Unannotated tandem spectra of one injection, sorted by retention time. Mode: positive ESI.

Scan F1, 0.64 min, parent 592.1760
peak_mz: 278.0558, 279.0598, 280.0705, 337.1051, 338.1107
Int.: 245, 39, 172, 1000, 177

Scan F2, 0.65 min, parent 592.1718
peak_mz: 261.0350, 278.0593, 279.0628, 280.0696, 337.1046, 338.1103
Int.: 41, 291, 35, 235, 1000, 210

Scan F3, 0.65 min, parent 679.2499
peak_mz: 261.0190, 263.0034, 289.0370, 311.9906, 337.1064, 338.1018, 339.1925, 363.1845, 363.8774, 365.1363, 366.1316, 446.6553, 535.9125, 543.2520, 547.2277, 574.6965, 605.5045, 607.6554
Int.: 47, 47, 39, 50, 505, 106, 50, 47, 47, 1000, 220, 51, 40, 50, 61, 40, 47, 53

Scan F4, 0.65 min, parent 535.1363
peak_mz: 132.1057, 133.0649, 221.0520, 223.0596, 236.0200, 236.0483, 259.0305, 261.0294, 277.1039, 278.0567, 279.0594, 279.1154, 280.0736, 282.1409, 310.0271, 332.0554, 399.6956, 453.0757
Int.: 76, 61, 63, 58, 74, 187, 67, 308, 58, 993, 94, 58, 1000, 94, 61, 72, 72, 83

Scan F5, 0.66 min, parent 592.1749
peak_mz: 236.0450, 278.0572, 279.0592, 280.0700, 337.1045, 338.1060
Int.: 36, 294, 39, 112, 1000, 182

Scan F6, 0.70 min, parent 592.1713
peak_mz: 228.0602, 278.0575, 279.0551, 280.0744, 337.1023, 338.1083, 584.0080
Int.: 64, 218, 66, 73, 1000, 218, 31

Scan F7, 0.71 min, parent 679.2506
peak_mz: 123.1418, 234.0726, 337.1057, 338.1063, 353.1084, 363.1235, 365.1343, 366.1389, 367.1480, 372.8571, 385.9136, 404.1131, 408.7155, 449.1622, 474.9873, 505.0884, 563.8814, 580.7455
Int.: 50, 52, 578, 218, 45, 68, 1000, 381, 59, 43, 52, 36, 50, 36, 45, 41, 52, 39

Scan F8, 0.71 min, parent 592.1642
peak_mz: 133.0840, 247.0327, 278.0247, 278.0576, 279.0618, 280.0507, 280.0703, 295.0121, 310.9649, 333.0275, 337.0479, 337.1057, 338.1110, 339.0980, 339.1323
Int.: 31, 45, 98, 291, 71, 53, 57, 32, 36, 39, 45, 1000, 217, 32, 41

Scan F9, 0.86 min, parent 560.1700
peak_mz: 83.0866, 122.0952, 123.1051, 136.0604, 141.1059, 188.9756, 202.0504, 215.0858, 220.0618, 222.0720, 247.0894, 293.0499, 337.1047, 348.0610, 350.0406, 381.1162, 557.1169, 558.1763
Int.: 128, 210, 90, 90, 93, 85, 1000, 82, 465, 85, 87, 120, 145, 85, 87, 781, 79, 82

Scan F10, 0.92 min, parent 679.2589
peak_mz: 254.0375, 273.9317, 322.0872, 337.1041, 337.1651, 347.0703, 365.1371, 366.1377, 369.9784, 427.0653, 461.7604, 465.9320, 496.1823, 496.8822, 550.1489, 551.1507, 589.2899, 622.0364
Int.: 50, 50, 54, 512, 54, 54, 1000, 329, 50, 48, 64, 50, 62, 48, 56, 52, 54, 66

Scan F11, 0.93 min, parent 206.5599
peak_mz: 83.0474, 90.9453, 105.0333, 118.0668, 126.0482, 132.0826, 144.0839, 145.0672, 146.0590, 147.0599, 161.0974, 181.0261, 187.0790, 188.0699, 189.0715, 191.0386, 195.0505, 204.0626
Int.: 47, 68, 110, 214, 53, 40, 190, 72, 209, 44, 57, 53, 53, 1000, 243, 57, 133, 116

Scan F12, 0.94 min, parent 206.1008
peak_mz: 84.9543, 105.0327, 118.0667, 123.9642, 132.0826, 143.0171, 144.0796, 146.0611, 147.0759, 159.0919, 167.0148, 170.0592, 177.0175, 179.0178, 188.0707, 189.0719, 195.9836, 201.0057
Int.: 34, 84, 40, 35, 39, 34, 83, 263, 47, 115, 33, 62, 31, 35, 1000, 81, 31, 33

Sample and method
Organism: Homo sapiens
Acquired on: impact
Extract: ethanol-water (9:1)
Time: day 6
Clinical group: healthy
Material: feces
Method: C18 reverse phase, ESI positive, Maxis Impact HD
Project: Malawi Legume Study
Keywords: Stool, metabolomics
